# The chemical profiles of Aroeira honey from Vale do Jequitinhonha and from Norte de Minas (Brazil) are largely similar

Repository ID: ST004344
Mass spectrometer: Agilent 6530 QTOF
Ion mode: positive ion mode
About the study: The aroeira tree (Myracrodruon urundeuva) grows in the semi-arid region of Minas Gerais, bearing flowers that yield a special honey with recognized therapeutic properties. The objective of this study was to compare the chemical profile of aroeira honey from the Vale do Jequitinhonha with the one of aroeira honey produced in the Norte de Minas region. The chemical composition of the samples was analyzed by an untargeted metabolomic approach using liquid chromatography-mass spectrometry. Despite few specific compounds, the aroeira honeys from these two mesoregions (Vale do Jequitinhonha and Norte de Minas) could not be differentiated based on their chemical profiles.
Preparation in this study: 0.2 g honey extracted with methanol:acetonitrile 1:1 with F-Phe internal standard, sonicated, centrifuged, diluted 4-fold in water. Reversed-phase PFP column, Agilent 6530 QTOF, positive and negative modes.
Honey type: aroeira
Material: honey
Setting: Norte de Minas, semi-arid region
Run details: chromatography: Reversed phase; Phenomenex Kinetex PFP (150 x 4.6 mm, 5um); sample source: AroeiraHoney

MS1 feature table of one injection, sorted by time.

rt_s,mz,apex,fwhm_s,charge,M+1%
94,311.139,1.1e3,19,-,-
94,295.261,8.5e2,18,-,-
95,144.103,1.0e3,4,-,-
95,127.074,9.5e2,7,-,-
95,167.035,1.7e3,5,-,-
95,150.113,1.0e3,10,-,-
95,113.942,1.0e3,5,-,-
96,122.947,1.0e3,28,-,-
97,265.256,8.7e2,9,-,-
98,223.065,1.0e3,9,-,-
98,110.976,1.0e3,7,-,-
98,422.326,9.0e2,33,-,-
98,217.110,9.4e2,5,-,-
98,168.950,9.1e2,17,-,-
99,125.928,1.6e3,3,-,-
99,107.086,1.2e3,4,-,-
99,353.305,1.1e3,10,-,-
100,109.944,2.2e3,3,-,-
100,106.972,1.6e3,13,-,-
100,133.065,1.5e3,14,-,-
100,255.269,1.2e3,4,-,-
100,271.203,1.1e3,4,-,-
100,245.078,1.0e3,6,-,-
100,221.115,9.9e2,4,-,-
100,161.097,8.8e2,18,-,-
100,297.240,2.2e3,8,-,-
100,273.220,1.3e3,8,-,-
100,287.234,9.6e2,7,-,-
100,271.263,8.6e2,3,-,-
101,315.156,1.6e3,5,-,-
101,121.100,1.2e3,12,-,-
101,943.990,1.1e3,8,-,-
101,223.098,1.0e3,4,-,-
101,102.129,1.0e3,5,-,-
101,179.070,2.0e3,26,-,-
101,429.241,1.1e3,32,-,-
101,115.040,1.0e3,6,-,-
102,329.173,1.6e3,7,1,30
102,141.002,1.6e3,20,-,-
102,163.040,9.4e2,8,-,-
103,127.040,1.3e3,5,-,-
103,112.955,1.3e3,16,-,-
103,441.802,1.2e3,17,-,-
103,175.920,1.0e3,8,-,-
103,152.057,9.6e2,5,-,-
104,216.941,9.3e2,13,-,-
104,234.149,1.8e3,11,-,-
105,110.071,1.9e3,9,-,-
105,120.907,1.1e3,22,-,-
105,154.973,1.0e3,10,-,-
106,167.034,2.1e3,44,-,-
106,331.322,1.1e3,11,-,-
106,152.979,1.7e3,14,-,-
106,188.879,8.7e2,9,-,-
107,241.944,2.1e3,59,-,-
107,207.033,1.3e3,20,-,-
107,154.977,9.1e2,8,-,-
108,109.943,2.1e3,3,-,-
108,271.264,9.1e2,6,-,-
108,213.186,8.7e2,9,-,-
109,122.097,2.5e3,4,-,-
109,193.930,1.4e3,31,-,-
109,125.927,1.3e3,3,-,-
109,113.060,1.1e3,8,-,-
109,157.008,9.3e2,11,-,-
109,177.163,8.6e2,5,-,-
109,107.070,2.0e3,2,-,-
109,109.102,1.7e3,4,-,-
109,371.317,1.5e3,26,-,-
109,129.057,1.3e3,5,-,-
109,341.267,9.8e2,21,-,-
109,445.796,8.8e2,27,-,-
109,107.085,8.8e2,5,-,-
110,122.052,1.3e3,4,-,-
110,255.269,1.1e3,8,-,-
110,116.931,1.8e3,12,-,-
110,129.101,8.5e2,17,-,-
112,127.038,1.6e3,11,-,-
112,132.004,1.1e3,25,-,-
112,271.206,1.0e3,13,-,-
113,188.883,8.8e2,5,-,-
114,152.981,1.7e3,11,-,-
114,309.124,1.0e3,14,-,-
114,234.908,9.5e2,5,-,-
114,121.102,8.8e2,6,-,-
115,263.239,9.2e2,13,-,-
115,104.108,8.9e2,8,-,-
116,129.055,1.2e3,11,-,-
116,122.054,1.6e3,13,-,-
116,233.138,9.8e2,10,-,-
116,124.964,9.1e2,26,-,-
117,158.004,1.7e3,3,-,-
117,218.932,9.8e2,6,-,-
117,331.321,8.7e2,9,-,-
117,122.097,3.2e3,3,-,-
117,122.967,2.6e3,10,-,-
117,109.944,1.8e3,3,-,-
117,273.186,1.8e3,8,-,-
117,107.069,1.3e3,3,-,-
117,243.942,1.1e3,13,-,-
117,121.087,9.1e2,3,-,-
118,297.239,1.9e3,8,-,-
118,924.013,1.5e3,8,-,-
118,127.073,1.1e3,8,-,-
118,151.028,1.1e3,9,-,-
118,167.034,1.9e3,17,-,-
118,315.157,1.7e3,4,-,-
118,105.033,1.5e3,11,-,-
118,150.113,1.1e3,5,-,-
118,273.221,1.0e3,17,-,-
119,175.920,1.3e3,13,-,-
119,198.932,1.3e3,9,-,-
119,161.096,1.1e3,13,-,-
119,118.086,2.6e3,54,-,-
119,203.053,2.4e3,10,-,-
119,110.069,1.2e3,6,-,-
119,137.965,1.1e3,4,-,-
120,100.933,1.7e3,16,-,-
120,175.918,1.2e3,4,-,-
120,141.959,1.2e3,5,-,-
120,271.264,1.0e3,8,-,-
120,441.302,1.0e3,3,-,-
120,108.943,8.7e2,7,-,-
121,152.903,2.2e3,28,-,-
121,250.086,1.3e3,15,-,-
121,154.976,1.1e3,5,-,-
121,445.791,9.2e2,8,-,-
122,127.038,1.2e3,5,-,-
122,113.002,8.7e2,6,-,-
122,114.066,9.7e2,6,-,-
123,137.964,1.3e3,5,-,-
123,218.933,1.1e3,8,-,-
123,108.914,8.9e2,10,-,-
124,244.942,2.3e3,62,-,-
124,441.297,1.3e3,11,-,-
124,239.017,9.4e2,4,-,-
124,155.018,9.4e2,4,-,-
125,100.956,2.0e3,6,-,-
125,148.955,1.5e3,3,-,-
125,156.959,1.3e3,6,-,-
125,203.931,9.5e2,3,-,-
125,250.911,8.5e2,5,-,-
125,173.935,3.2e3,4,-,-
125,234.935,3.1e3,4,-,-
125,214.916,2.9e3,2,-,-
125,175.931,2.5e3,2,-,-
125,174.967,2.4e3,3,-,-
125,204.888,2.3e3,4,-,-
125,200.937,2.2e3,3,-,-
125,213.960,2.0e3,3,-,-
125,190.915,1.8e3,3,-,-
125,249.044,1.8e3,4,-,-
125,113.007,1.5e3,4,-,-
125,176.928,1.4e3,3,-,-
125,140.915,1.4e3,2,-,-
125,128.025,1.4e3,4,-,-
125,129.021,1.3e3,4,-,-
125,154.968,1.3e3,3,-,-
125,178.883,1.3e3,5,-,-
125,179.902,1.2e3,4,-,-
125,174.994,1.2e3,5,-,-
125,114.969,1.2e3,7,-,-
125,147.961,1.1e3,4,-,-
125,164.904,1.1e3,3,-,-
125,335.257,1.1e3,5,-,-
125,180.881,9.9e2,5,-,-
125,167.959,9.8e2,4,-,-
125,232.945,9.3e2,3,-,-
125,126.968,8.5e2,21,-,-
126,181.904,2.3e3,3,-,-
126,110.960,2.0e3,4,-,-
126,129.002,1.8e3,5,-,-
126,180.901,1.8e3,5,-,-
126,164.900,1.4e3,4,-,-
126,204.907,1.3e3,5,-,-
126,168.898,1.2e3,3,-,-
126,134.969,8.5e2,6,-,-
126,393.297,2.5e3,37,-,-
126,116.994,1.8e3,4,-,-
126,154.907,1.5e3,5,-,-
126,194.929,1.4e3,5,-,-
126,192.933,1.2e3,5,-,-
126,353.307,1.2e3,6,-,-
126,103.976,1.1e3,4,-,-
126,146.933,1.0e3,6,-,-
126,205.930,9.7e2,3,-,-
126,141.960,9.7e2,3,-,-
126,234.874,9.3e2,7,-,-
126,224.905,8.6e2,7,-,-
127,143.970,2.5e3,5,-,-
127,109.943,2.5e3,4,-,-
127,122.965,2.4e3,5,-,-
127,172.873,2.2e3,3,-,-
127,347.133,1.9e3,3,-,-
127,110.976,1.5e3,8,-,-
127,109.012,1.1e3,2,-,-
127,363.114,1.1e3,3,-,-
127,124.039,1.0e3,5,-,-
127,242.102,8.5e2,4,-,-
128,315.157,1.6e3,4,-,-
